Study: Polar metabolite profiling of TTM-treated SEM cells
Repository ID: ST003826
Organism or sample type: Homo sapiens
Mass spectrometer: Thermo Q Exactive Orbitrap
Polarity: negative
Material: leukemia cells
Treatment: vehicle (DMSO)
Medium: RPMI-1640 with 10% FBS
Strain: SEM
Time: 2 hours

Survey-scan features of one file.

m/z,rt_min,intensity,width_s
135.945,0.47,1.7e6,53
272.883,0.55,2.7e6,77
196.903,0.55,2.7e5,77
166.054,0.63,2.5e6,12
106.041,0.77,8.2e5,18
83.025,0.77,3.8e5,6
166.054,0.93,2.8e6,169
137.940,0.93,7.1e5,132
195.905,1.30,1.1e6,77
170.997,1.32,3.0e5,15
836.547,1.35,9.7e5,13
143.915,1.35,9.2e5,8
810.531,1.35,4.8e5,16
909.552,1.35,4.4e5,10
463.264,1.35,3.0e5,9
99.926,1.35,2.3e5,10
834.530,1.37,1.4e6,13
861.553,1.37,1.3e6,13
863.568,1.37,1.3e6,13
748.531,1.37,1.3e6,20
883.537,1.37,1.3e6,13
747.519,1.37,1.2e6,16
786.532,1.37,9.9e5,16
760.517,1.37,9.2e5,15
819.520,1.37,8.1e5,9
774.546,1.37,7.7e5,32
534.301,1.37,7.4e5,15
812.547,1.37,5.4e5,13
773.536,1.37,5.3e5,15
911.567,1.37,5.1e5,10
717.300,1.37,3.3e5,8
859.537,1.37,3.1e5,14
72.703,1.37,2.6e5,10
300.290,1.37,2.0e5,6
484.305,1.39,2.9e6,12
887.567,1.39,2.9e6,12
312.290,1.39,1.8e6,9
284.259,1.39,1.5e6,10
750.548,1.39,1.4e6,62
626.272,1.39,1.3e6,9
